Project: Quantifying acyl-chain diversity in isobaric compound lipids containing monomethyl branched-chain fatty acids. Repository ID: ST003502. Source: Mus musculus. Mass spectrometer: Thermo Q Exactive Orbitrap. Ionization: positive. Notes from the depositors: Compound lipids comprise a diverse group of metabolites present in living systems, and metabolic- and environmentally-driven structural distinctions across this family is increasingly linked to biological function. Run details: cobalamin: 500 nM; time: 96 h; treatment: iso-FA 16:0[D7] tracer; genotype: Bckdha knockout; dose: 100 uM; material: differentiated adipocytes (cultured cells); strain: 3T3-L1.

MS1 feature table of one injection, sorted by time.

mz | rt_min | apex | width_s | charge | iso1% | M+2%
640.587 | 22.27 | 1.3e6 | 7 | 1 | 44 | 10
614.572 | 22.27 | 6.8e5 | 6 | - | - | -
341.305 | 22.27 | 5.5e5 | 6 | 1 | 26 | -
313.273 | 22.27 | 3.4e5 | 9 | 1 | 23 | -
895.640 | 22.27 | 2.9e5 | 9 | 1 | 54 | 40
642.566 | 22.29 | 1.4e6 | 17 | 1 | 43 | -
556.531 | 22.29 | 3.5e5 | 9 | - | - | -
817.759 | 22.29 | 3.0e5 | 6 | 1 | 54 | -
905.669 | 22.29 | 2.9e5 | 7 | 1 | 57 | 18
670.670 | 22.30 | 3.3e6 | 6 | 1 | 44 | 9
698.701 | 22.30 | 4.9e5 | 6 | 1 | 41 | 13
822.716 | 22.30 | 3.5e5 | 10 | 1 | 69 | -
834.717 | 22.32 | 8.9e5 | 7 | 1 | 60 | -
735.733 | 22.32 | 3.8e5 | 7 | 1 | 54 | -
749.749 | 22.32 | 3.1e5 | 6 | 1 | 47 | -
670.612 | 22.33 | 2.3e6 | 5 | 1 | 46 | 14
437.362 | 22.33 | 3.0e5 | 10 | 1 | 31 | -
732.613 | 22.34 | 4.4e5 | 6 | 1 | 56 | -
837.736 | 22.36 | 6.9e5 | 10 | - | - | -
706.598 | 22.36 | 4.4e5 | 6 | - | - | -
1129.317 | 22.37 | 3.0e5 | 4 | 1 | 100 | 66
794.686 | 22.39 | 3.4e6 | 6 | 1 | 52 | 16
632.630 | 22.39 | 8.5e5 | 10 | 1 | 50 | 11
850.653 | 22.39 | 3.4e5 | 6 | 1 | 49 | 48
264.268 | 22.40 | 3.6e5 | 10 | 1 | 18 | -
604.602 | 22.43 | 3.4e6 | 6 | 1 | 45 | 12
622.613 | 22.43 | 2.9e6 | 6 | 1 | 47 | 10
717.673 | 22.43 | 1.9e6 | 7 | 1 | 50 | -
644.595 | 22.43 | 1.2e6 | 6 | 1 | 45 | 11
810.717 | 22.43 | 1.0e6 | 10 | 1 | 62 | -
745.704 | 22.43 | 8.8e5 | 6 | 1 | 48 | -
731.688 | 22.43 | 7.7e5 | 7 | 1 | 48 | -
764.675 | 22.43 | 7.7e5 | 12 | 1 | 53 | -
815.671 | 22.43 | 7.4e5 | 5 | 1 | 55 | 17
759.719 | 22.43 | 6.7e5 | 7 | 1 | 53 | 22
778.691 | 22.43 | 6.5e5 | 12 | - | - | -
773.735 | 22.43 | 5.5e5 | 6 | 1 | 47 | -
519.441 | 22.43 | 3.3e5 | 7 | - | - | -
710.571 | 22.43 | 3.1e5 | 8 | 1 | 46 | -
269.226 | 22.43 | 3.0e5 | 9 | - | - | -
713.568 | 22.45 | 2.4e6 | 19 | - | - | -
549.488 | 22.45 | 1.5e6 | 8 | 1 | 38 | -
739.584 | 22.45 | 1.3e6 | 8 | 1 | 47 | 12
762.660 | 22.45 | 7.0e5 | 9 | 1 | 52 | -
603.548 | 22.45 | 6.0e5 | 8 | 1 | 37 | -
688.635 | 22.45 | 4.6e5 | 6 | - | - | -
790.692 | 22.45 | 3.0e5 | 10 | 1 | 66 | -
552.571 | 22.45 | 2.9e5 | 6 | 1 | 45 | -
719.687 | 22.46 | 8.9e5 | 6 | 1 | 47 | 12
411.346 | 22.46 | 7.4e5 | 6 | 1 | 33 | -
733.703 | 22.46 | 7.4e5 | 6 | 1 | 45 | -
390.359 | 22.46 | 5.9e5 | 7 | 1 | 21 | -
747.719 | 22.46 | 5.9e5 | 7 | 1 | 45 | -
558.547 | 22.46 | 3.8e5 | 6 | 1 | 48 | -
876.727 | 22.46 | 3.2e5 | 10 | 1 | 68 | -
705.672 | 22.48 | 9.2e5 | 6 | 1 | 42 | 12
662.620 | 22.48 | 4.5e5 | 6 | - | - | -
684.555 | 22.48 | 3.9e5 | 6 | 1 | 46 | -
662.541 | 22.49 | 3.4e5 | 5 | - | - | -
727.565 | 22.50 | 1.4e6 | 5 | 1 | 59 | 15
744.592 | 22.50 | 7.7e5 | 6 | 1 | 57 | 19
749.548 | 22.50 | 4.5e5 | 5 | - | - | -
818.721 | 22.50 | 3.1e5 | 9 | - | - | -
760.645 | 22.53 | 5.8e5 | 26 | 1 | 53 | -
648.629 | 22.55 | 2.7e6 | 6 | 1 | 49 | 14
670.611 | 22.55 | 1.1e6 | 4 | 1 | 48 | 18
729.543 | 22.55 | 4.0e5 | 19 | - | - | -
630.618 | 22.56 | 2.8e6 | 6 | 1 | 48 | 10
714.572 | 22.56 | 1.1e6 | 19 | 1 | 27 | -
792.707 | 22.56 | 4.8e5 | 9 | - | - | -
874.748 | 22.56 | 4.2e5 | 8 | 1 | 52 | -
779.694 | 22.56 | 3.2e5 | 19 | - | - | -
624.628 | 22.58 | 3.1e6 | 7 | 1 | 42 | 11
703.527 | 22.58 | 1.6e6 | 7 | 1 | 42 | 16
738.660 | 22.59 | 3.3e6 | 7 | 1 | 50 | -
724.644 | 22.59 | 3.1e6 | 7 | 1 | 49 | -
752.675 | 22.59 | 3.1e6 | 7 | 1 | 48 | 12
766.691 | 22.59 | 2.1e6 | 7 | 1 | 56 | 14
409.331 | 22.59 | 1.9e6 | 7 | 1 | 28 | -
577.518 | 22.59 | 1.2e6 | 6 | 1 | 35 | -
556.531 | 22.59 | 6.9e5 | 11 | 1 | 37 | -
869.792 | 22.59 | 6.3e5 | 7 | 1 | 72 | -
842.691 | 22.59 | 4.7e5 | 9 | - | - | -
843.775 | 22.59 | 3.0e5 | 24 | - | - | -
850.748 | 22.61 | 8.4e5 | 11 | 1 | 49 | -
845.792 | 22.61 | 6.5e5 | 9 | 1 | 51 | -
1326.101 | 22.61 | 4.3e5 | 4 | 1 | 107 | 42
1203.335 | 22.61 | 3.2e5 | 5 | 1 | 92 | 68
383.315 | 22.62 | 3.7e6 | 7 | 1 | 26 | 3
698.628 | 22.62 | 2.4e6 | 7 | 1 | 51 | 13
726.659 | 22.62 | 2.1e6 | 6 | 1 | 53 | 17
740.675 | 22.62 | 1.7e6 | 6 | 1 | 50 | -
551.503 | 22.62 | 1.3e6 | 6 | 1 | 43 | 10
677.511 | 22.62 | 1.1e6 | 6 | 1 | 46 | 15
876.764 | 22.62 | 2.9e5 | 16 | - | - | -
786.634 | 22.63 | 7.1e5 | 7 | 1 | 43 | -
727.585 | 22.63 | 4.3e5 | 17 | 1 | 55 | 16
1051.815 | 22.63 | 2.9e5 | 7 | 1 | 59 | 31
703.657 | 22.66 | 1.3e6 | 8 | 1 | 50 | -
729.672 | 22.66 | 4.9e5 | 10 | 1 | 47 | -
830.568 | 22.66 | 3.2e5 | 6 | 1 | 40 | -
753.600 | 22.68 | 3.8e5 | 10 | 1 | 53 | -
677.641 | 22.69 | 1.3e6 | 7 | 1 | 42 | 12
724.716 | 22.69 | 8.6e5 | 10 | 1 | 44 | -
888.765 | 22.69 | 6.7e5 | 7 | 1 | 64 | -
869.719 | 22.71 | 1.4e6 | 9 | 1 | 53 | 18
575.503 | 22.71 | 9.4e5 | 9 | 1 | 44 | -
892.795 | 22.71 | 5.3e5 | 8 | 1 | 52 | -
862.749 | 22.72 | 2.1e6 | 7 | 1 | 57 | -
864.764 | 22.72 | 1.7e6 | 9 | 1 | 59 | -
890.780 | 22.72 | 6.2e5 | 8 | 1 | 67 | -
847.738 | 22.72 | 3.7e5 | 13 | 1 | 85 | -
880.796 | 22.72 | 3.2e5 | 8 | 1 | 47 | 24
895.736 | 22.72 | 3.0e5 | 12 | 1 | 46 | -
549.488 | 22.74 | 2.5e6 | 7 | 1 | 40 | -
838.749 | 22.74 | 2.2e6 | 7 | 1 | 59 | 20
843.704 | 22.74 | 2.1e6 | 7 | 1 | 55 | 18
547.472 | 22.74 | 1.8e6 | 10 | 1 | 36 | -
867.706 | 22.74 | 1.4e6 | 8 | 1 | 52 | -
821.722 | 22.74 | 4.6e5 | 8 | - | - | -
894.810 | 22.74 | 3.5e5 | 8 | 1 | 60 | 30
803.713 | 22.74 | 2.9e5 | 7 | - | - | -
920.826 | 22.74 | 2.9e5 | 9 | 1 | 54 | -
866.708 | 22.75 | 1.1e6 | 7 | - | - | -
748.644 | 22.77 | 3.4e6 | 9 | 1 | 47 | -
771.720 | 22.77 | 1.5e6 | 7 | 1 | 55 | -
621.629 | 22.77 | 9.1e5 | 6 | 1 | 41 | 11
722.749 | 22.77 | 6.2e5 | 7 | 1 | 47 | -
618.618 | 22.77 | 6.1e5 | 6 | 1 | 48 | -
785.736 | 22.77 | 5.5e5 | 7 | 1 | 59 | -
636.629 | 22.77 | 5.2e5 | 6 | 1 | 52 | -
708.733 | 22.77 | 4.3e5 | 6 | 1 | 39 | -
799.751 | 22.78 | 6.6e5 | 7 | 1 | 59 | -
813.767 | 22.78 | 5.6e5 | 7 | 1 | 54 | -
764.617 | 22.78 | 4.2e5 | 7 | 1 | 44 | -
827.782 | 22.78 | 4.1e5 | 7 | 1 | 56 | -
742.682 | 22.78 | 3.5e5 | 8 | - | - | -
472.437 | 22.78 | 3.0e5 | 6 | 1 | 30 | -
698.701 | 22.79 | 7.8e5 | 8 | 1 | 46 | 13
786.661 | 22.79 | 4.7e5 | 12 | 1 | 63 | -
722.629 | 22.81 | 3.0e6 | 18 | 1 | 48 | -
701.568 | 22.81 | 8.1e5 | 7 | 1 | 46 | 13
773.733 | 22.81 | 5.3e5 | 12 | 1 | 45 | -
787.750 | 22.81 | 3.6e5 | 13 | 1 | 55 | -
801.765 | 22.81 | 3.3e5 | 11 | 1 | 46 | -
1277.354 | 22.82 | 3.0e5 | 5 | 1 | 94 | 73
670.598 | 22.84 | 3.2e6 | 7 | 1 | 49 | 12
675.553 | 22.84 | 4.7e5 | 6 | 1 | 37 | -
640.587 | 22.88 | 8.5e5 | 6 | 1 | 39 | -
369.336 | 22.88 | 7.4e5 | 7 | 1 | 19 | -
535.508 | 22.88 | 6.1e5 | 6 | 1 | 37 | -
645.542 | 22.88 | 3.0e5 | 7 | 1 | 49 | -
866.708 | 22.90 | 1.1e6 | 7 | - | - | -
607.565 | 22.90 | 1.0e6 | 7 | 1 | 43 | 8
820.738 | 22.90 | 1.0e6 | 9 | - | - | -
647.558 | 22.90 | 7.5e5 | 6 | 1 | 41 | 10
465.393 | 22.90 | 6.6e5 | 7 | 1 | 31 | -
871.664 | 22.90 | 4.6e5 | 7 | 1 | 52 | 18
806.722 | 22.91 | 1.3e6 | 9 | 1 | 54 | -
757.574 | 22.91 | 8.4e5 | 8 | 1 | 52 | 18
840.693 | 22.91 | 5.3e5 | 10 | - | - | -
642.603 | 22.91 | 4.7e5 | 7 | 1 | 48 | -
792.706 | 22.93 | 1.6e6 | 9 | 1 | 61 | -
774.660 | 22.93 | 5.3e5 | 20 | 1 | 49 | -
519.440 | 22.93 | 4.4e5 | 6 | - | - | -
341.304 | 22.93 | 3.3e5 | 7 | 1 | 23 | -
790.690 | 22.94 | 2.4e6 | 14 | 1 | 55 | -
769.704 | 22.94 | 1.3e6 | 19 | 1 | 55 | -
804.707 | 22.94 | 1.0e6 | 11 | 1 | 54 | -
818.723 | 22.94 | 1.0e6 | 13 | - | - | -
783.590 | 22.94 | 7.6e5 | 11 | 1 | 51 | 21
846.754 | 22.94 | 7.5e5 | 13 | 1 | 52 | -
832.738 | 22.95 | 9.3e5 | 12 | 1 | 58 | -
812.676 | 22.95 | 6.5e5 | 9 | 1 | 58 | -
747.719 | 22.95 | 2.9e5 | 7 | 1 | 51 | -
715.584 | 22.97 | 3.5e6 | 13 | 1 | 47 | -
731.558 | 22.97 | 5.7e5 | 12 | - | - | -
315.338 | 22.97 | 4.3e5 | 6 | 1 | 21 | -
491.409 | 22.97 | 3.1e5 | 11 | - | - | -
439.378 | 22.98 | 3.5e5 | 7 | 1 | 30 | -
817.687 | 22.98 | 3.3e5 | 12 | 1 | 48 | -
812.731 | 23.00 | 3.2e5 | 13 | 1 | 67 | 24
878.742 | 23.03 | 5.1e5 | 11 | 1 | 63 | -
819.725 | 23.06 | 7.2e5 | 14 | - | - | -
845.739 | 23.06 | 3.6e5 | 10 | - | - | -
391.257 | 23.06 | 3.2e5 | 189 | 1 | 27 | -
672.626 | 23.07 | 2.0e6 | 6 | 1 | 50 | 13
739.662 | 23.07 | 1.6e6 | 16 | - | - | -
766.690 | 23.07 | 1.4e6 | 17 | 1 | 48 | -
780.706 | 23.07 | 1.4e6 | 13 | 1 | 51 | 17
793.631 | 23.07 | 1.1e6 | 9 | 1 | 54 | 15
794.722 | 23.07 | 8.9e5 | 16 | - | - | -
437.362 | 23.07 | 5.2e5 | 12 | 1 | 32 | -
737.748 | 23.07 | 5.1e5 | 5 | 1 | 53 | -
751.765 | 23.07 | 4.9e5 | 6 | 1 | 55 | -
717.591 | 23.07 | 4.2e5 | 13 | - | - | -
732.562 | 23.07 | 3.0e5 | 13 | - | - | -
731.688 | 23.08 | 2.7e6 | 7 | 1 | 43 | 15
795.723 | 23.10 | 7.8e5 | 23 | 1 | 47 | -
682.597 | 23.10 | 7.8e5 | 3 | - | - | -
732.616 | 23.10 | 4.8e5 | 6 | 1 | 45 | -
654.566 | 23.10 | 4.5e5 | 5 | - | - | -
656.582 | 23.10 | 3.3e5 | 4 | - | - | -
689.568 | 23.11 | 2.7e6 | 6 | 1 | 48 | 9
757.703 | 23.11 | 2.1e6 | 17 | 1 | 48 | -
740.675 | 23.11 | 1.4e6 | 5 | 1 | 50 | -
411.346 | 23.11 | 1.3e6 | 5 | 1 | 24 | -
726.656 | 23.11 | 1.2e6 | 14 | 1 | 44 | 11
754.691 | 23.11 | 1.2e6 | 6 | 1 | 53 | 17
768.706 | 23.11 | 9.5e5 | 6 | - | - | -
705.673 | 23.11 | 5.8e5 | 11 | 1 | 47 | 13
878.780 | 23.11 | 5.3e5 | 10 | 1 | 60 | -
705.542 | 23.11 | 5.2e5 | 6 | 1 | 39 | -
800.676 | 23.11 | 2.9e5 | 22 | 1 | 46 | -
871.807 | 23.13 | 5.9e5 | 8 | 1 | 62 | -
873.822 | 23.13 | 5.4e5 | 9 | 1 | 64 | -
800.715 | 23.16 | 2.7e6 | 7 | 1 | 53 | 13
786.700 | 23.16 | 2.3e6 | 7 | 1 | 49 | -
838.691 | 23.16 | 9.1e5 | 8 | 1 | 63 | -
783.719 | 23.16 | 4.3e5 | 16 | 1 | 55 | -
558.547 | 23.16 | 4.0e5 | 12 | 1 | 45 | -
744.653 | 23.16 | 3.5e5 | 7 | 1 | 52 | -
847.806 | 23.16 | 3.5e5 | 12 | 1 | 54 | -
864.707 | 23.17 | 1.9e6 | 7 | 1 | 67 | 23
721.577 | 23.17 | 1.3e6 | 7 | 1 | 48 | 14
772.684 | 23.17 | 5.4e5 | 7 | 1 | 47 | -
852.763 | 23.17 | 4.9e5 | 13 | 1 | 52 | -
869.663 | 23.17 | 4.0e5 | 7 | 1 | 73 | 27
812.653 | 23.17 | 3.1e5 | 5 | 1 | 54 | -
880.721 | 23.19 | 3.2e5 | 6 | 1 | 56 | -
876.767 | 23.20 | 7.3e5 | 10 | 1 | 38 | -
834.753 | 23.20 | 5.7e5 | 9 | 1 | 46 | 23
771.589 | 23.20 | 3.9e5 | 7 | 1 | 53 | 21
808.735 | 23.20 | 3.4e5 | 11 | - | - | -
781.631 | 23.22 | 2.7e6 | 8 | 1 | 54 | 15
755.615 | 23.22 | 2.3e6 | 8 | 1 | 52 | 12
856.602 | 23.22 | 1.7e6 | 7 | 1 | 53 | 104
804.707 | 23.22 | 1.7e6 | 8 | 1 | 56 | -
832.739 | 23.22 | 8.4e5 | 8 | 1 | 60 | -
846.755 | 23.22 | 7.6e5 | 9 | - | - | -
818.722 | 23.22 | 7.4e5 | 10 | - | - | -
860.770 | 23.22 | 5.4e5 | 8 | 1 | 59 | 16
797.605 | 23.22 | 5.3e5 | 8 | 1 | 45 | 22
505.424 | 23.22 | 3.4e5 | 7 | - | - | -
861.557 | 23.22 | 3.3e5 | 7 | 1 | 57 | -
729.600 | 23.23 | 8.4e5 | 10 | 1 | 47 | 13
587.503 | 23.23 | 7.8e5 | 8 | 1 | 40 | 9
780.779 | 23.23 | 7.7e5 | 8 | 1 | 53 | 23
830.586 | 23.23 | 5.6e5 | 10 | 1 | 53 | -
863.556 | 23.23 | 4.3e5 | 6 | 1 | 44 | -
433.331 | 23.23 | 3.2e5 | 240 | - | - | -
826.691 | 23.23 | 3.1e5 | 9 | 1 | 56 | -
892.795 | 23.24 | 5.9e5 | 14 | 1 | 66 | -
808.811 | 23.24 | 3.9e5 | 8 | 1 | 42 | -
822.826 | 23.24 | 3.9e5 | 7 | 1 | 54 | -
794.795 | 23.24 | 3.1e5 | 6 | 1 | 61 | -
836.841 | 23.24 | 3.0e5 | 6 | 1 | 46 | -
751.737 | 23.26 | 3.7e5 | 7 | - | - | -
269.226 | 23.26 | 3.0e5 | 9 | - | - | -
726.732 | 23.27 | 1.4e6 | 10 | 1 | 45 | 13
866.779 | 23.27 | 1.4e6 | 10 | 1 | 53 | 29
871.734 | 23.27 | 1.1e6 | 11 | 1 | 57 | 14
575.503 | 23.27 | 8.5e5 | 20 | 1 | 46 | -
832.585 | 23.27 | 5.3e5 | 9 | 1 | 59 | 15
849.753 | 23.27 | 3.9e5 | 16 | - | - | -
894.809 | 23.27 | 3.6e5 | 18 | - | - | -
864.764 | 23.29 | 1.1e6 | 20 | 1 | 60 | -
209.081 | 23.29 | 9.5e5 | 240 | - | - | -
895.739 | 23.29 | 8.0e5 | 9 | - | - | -
698.629 | 23.29 | 7.9e5 | 17 | 1 | 46 | 14
577.519 | 23.29 | 7.8e5 | 20 | 1 | 45 | 17
890.780 | 23.29 | 7.5e5 | 9 | 1 | 67 | -
778.763 | 23.29 | 7.0e5 | 16 | 1 | 58 | -
840.763 | 23.30 | 7.8e5 | 11 | 1 | 43 | -
845.718 | 23.30 | 7.8e5 | 7 | 1 | 60 | -
652.659 | 23.30 | 3.2e5 | 6 | 1 | 47 | -
823.741 | 23.30 | 2.9e5 | 14 | 1 | 45 | -
551.503 | 23.32 | 9.0e5 | 8 | 1 | 40 | -
500.468 | 23.33 | 6.6e5 | 8 | 1 | 39 | -
870.725 | 23.33 | 6.5e5 | 17 | - | - | -
890.723 | 23.33 | 3.6e5 | 8 | 1 | 56 | -
855.813 | 23.35 | 1.3e6 | 10 | 1 | 53 | 20
792.649 | 23.35 | 1.1e6 | 8 | 1 | 49 | 18
875.767 | 23.35 | 9.3e5 | 6 | - | - | -
874.682 | 23.35 | 3.9e5 | 6 | 1 | 44 | -
880.722 | 23.35 | 3.1e5 | 8 | - | - | -
841.798 | 23.36 | 1.7e6 | 8 | 1 | 55 | 18
827.782 | 23.36 | 1.7e6 | 9 | 1 | 59 | -
813.766 | 23.36 | 1.5e6 | 9 | 1 | 60 | -
770.713 | 23.36 | 1.0e6 | 10 | - | - | -
785.735 | 23.36 | 5.7e5 | 10 | 1 | 65 | -
814.691 | 23.38 | 3.4e6 | 14 | 1 | 52 | -
819.647 | 23.38 | 7.6e5 | 11 | 1 | 48 | -
843.712 | 23.38 | 3.8e5 | 7 | 1 | 33 | -
528.500 | 23.38 | 3.7e5 | 8 | 1 | 43 | -
840.707 | 23.39 | 3.0e6 | 7 | 1 | 61 | -
815.780 | 23.39 | 1.6e6 | 7 | 1 | 54 | 15
787.750 | 23.39 | 1.3e6 | 8 | 1 | 61 | 24
744.698 | 23.39 | 8.0e5 | 8 | - | - | -
766.633 | 23.39 | 7.1e5 | 6 | 1 | 48 | -
845.662 | 23.39 | 6.9e5 | 7 | 1 | 60 | -
472.437 | 23.39 | 3.5e5 | 7 | 1 | 38 | -
649.646 | 23.39 | 3.1e5 | 5 | - | - | -
829.796 | 23.41 | 1.2e6 | 9 | 1 | 50 | 14
544.567 | 23.41 | 4.4e5 | 6 | 1 | 45 | -
474.453 | 23.41 | 3.2e5 | 9 | 1 | 40 | -
880.759 | 23.42 | 4.0e5 | 10 | 1 | 50 | -
719.688 | 23.43 | 3.7e6 | 10 | 1 | 50 | 16
817.609 | 23.43 | 3.5e6 | 5 | 1 | 64 | 14
802.691 | 23.43 | 2.2e6 | 26 | 1 | 46 | -
840.680 | 23.43 | 1.1e6 | 3 | 1 | 86 | -
854.702 | 23.43 | 8.0e5 | 5 | 1 | 72 | -
839.666 | 23.43 | 6.9e5 | 5 | - | - | -
852.707 | 23.43 | 6.9e5 | 10 | 1 | 55 | -
882.729 | 23.43 | 4.6e5 | 5 | 1 | 81 | 35
603.440 | 23.43 | 4.5e5 | 4 | 1 | 43 | -
826.772 | 23.43 | 4.1e5 | 10 | - | - | -
833.584 | 23.43 | 4.0e5 | 4 | 1 | 62 | -
399.252 | 23.43 | 4.0e5 | 5 | 1 | 36 | -
839.783 | 23.43 | 3.0e5 | 13 | - | - | -
896.746 | 23.45 | 6.1e5 | 9 | 1 | 75 | -
467.315 | 23.45 | 4.9e5 | 4 | 1 | 34 | -
480.395 | 23.45 | 4.8e5 | 123 | - | - | -
535.378 | 23.45 | 4.1e5 | 7 | 1 | 46 | -
760.591 | 23.45 | 3.9e5 | 13 | - | - | -
645.486 | 23.45 | 3.6e5 | 5 | - | - | -
853.799 | 23.45 | 3.3e5 | 10 | - | - | -
523.378 | 23.45 | 3.1e5 | 4 | - | - | -
634.452 | 23.45 | 3.0e5 | 145 | - | - | -
894.738 | 23.46 | 1.0e6 | 8 | - | - | -
713.548 | 23.46 | 4.5e5 | 8 | 1 | 51 | -
455.315 | 23.46 | 3.8e5 | 6 | 1 | 37 | -
899.695 | 23.46 | 3.7e5 | 6 | 1 | 66 | -
590.426 | 23.46 | 3.5e5 | 191 | - | - | -
772.642 | 23.46 | 3.3e5 | 12 | - | - | -
837.618 | 23.46 | 2.9e5 | 9 | - | - | -
785.606 | 23.48 | 1.5e6 | 13 | 1 | 59 | 22
840.762 | 23.48 | 5.7e5 | 7 | 1 | 70 | -
854.609 | 23.48 | 4.7e5 | 10 | - | - | -
854.798 | 23.48 | 3.8e5 | 10 | - | - | -
493.425 | 23.49 | 3.0e6 | 8 | 1 | 36 | 5
546.400 | 23.49 | 3.7e5 | 93 | 1 | 33 | -
864.639 | 23.49 | 3.4e5 | 6 | - | - | -
811.620 | 23.51 | 3.5e6 | 9 | 1 | 45 | 14
804.706 | 23.51 | 2.3e6 | 9 | 1 | 57 | -
807.725 | 23.51 | 1.8e6 | 12 | - | - | -
1568.305 | 23.51 | 1.6e6 | 6 | 1 | 91 | 69
1516.274 | 23.51 | 9.3e5 | 9 | 1 | 88 | 64
678.478 | 23.51 | 3.5e5 | 94 | - | - | -
747.651 | 23.51 | 3.3e5 | 7 | - | - | -
794.717 | 23.52 | 2.4e6 | 10 | - | - | -
521.456 | 23.52 | 1.5e6 | 9 | 1 | 45 | -
1542.289 | 23.52 | 1.4e6 | 7 | 1 | 110 | 63
873.681 | 23.52 | 9.5e5 | 8 | 1 | 49 | -
853.606 | 23.52 | 5.9e5 | 9 | - | - | -
773.664 | 23.52 | 5.6e5 | 6 | 1 | 60 | -
1491.259 | 23.52 | 4.4e5 | 9 | 1 | 59 | -
534.451 | 23.52 | 3.2e5 | 135 | - | - | -
466.396 | 23.52 | 2.9e5 | 6 | - | - | -
808.736 | 23.53 | 2.7e6 | 9 | 1 | 50 | 19
790.631 | 23.53 | 1.2e6 | 8 | - | - | -
906.775 | 23.53 | 4.1e5 | 11 | - | - | -
863.634 | 23.53 | 3.6e5 | 10 | - | - | -
467.409 | 23.55 | 7.8e5 | 8 | - | - | -
845.661 | 23.55 | 6.5e5 | 8 | - | - | -
766.758 | 23.55 | 6.4e5 | 8 | 1 | 38 | -
855.605 | 23.55 | 3.2e5 | 10 | - | - | -
743.615 | 23.56 | 3.3e6 | 10 | 1 | 51 | 14
871.678 | 23.56 | 1.4e6 | 9 | 1 | 64 | -
795.722 | 23.56 | 1.1e6 | 11 | 1 | 59 | -
465.393 | 23.56 | 8.3e5 | 8 | - | - | -
759.589 | 23.56 | 4.7e5 | 9 | - | - | -
840.707 | 23.58 | 3.0e6 | 9 | 1 | 59 | -
369.335 | 23.58 | 6.8e5 | 7 | - | - | -
491.409 | 23.58 | 4.3e5 | 10 | - | - | -
740.745 | 23.58 | 3.5e5 | 9 | 1 | 46 | -
537.523 | 23.59 | 8.7e5 | 5 | 1 | 48 | -
642.602 | 23.59 | 6.2e5 | 6 | 1 | 39 | -
942.754 | 23.61 | 4.0e5 | 6 | 1 | 72 | -
717.599 | 23.63 | 7.9e5 | 7 | 1 | 55 | -
782.719 | 23.63 | 6.5e5 | 10 | - | - | -
391.257 | 23.63 | 3.0e5 | 24 | - | - | -
792.777 | 23.63 | 2.9e5 | 8 | - | - | -
873.768 | 23.65 | 3.4e6 | 9 | - | - | -
878.722 | 23.65 | 5.6e5 | 9 | 1 | 60 | -
439.378 | 23.65 | 4.2e5 | 9 | 1 | 27 | -
545.456 | 23.65 | 4.0e5 | 7 | 1 | 32 | -
886.785 | 23.66 | 1.5e6 | 8 | 1 | 63 | -
872.769 | 23.66 | 1.3e6 | 9 | - | - | -
858.754 | 23.66 | 1.2e6 | 9 | 1 | 61 | -
828.706 | 23.66 | 1.2e6 | 14 | 1 | 59 | -
837.637 | 23.66 | 1.1e6 | 7 | 1 | 54 | -
733.704 | 23.68 | 1.8e6 | 10 | 1 | 49 | 13
899.783 | 23.68 | 1.7e6 | 8 | 1 | 83 | -
829.796 | 23.68 | 4.7e5 | 10 | 1 | 64 | 31
904.738 | 23.68 | 4.1e5 | 9 | 1 | 62 | -
892.791 | 23.68 | 3.4e5 | 11 | 1 | 60 | -
855.813 | 23.69 | 6.4e5 | 7 | 1 | 77 | 30
827.781 | 23.69 | 5.6e5 | 9 | - | - | -
429.240 | 23.69 | 4.4e5 | 23 | - | - | -
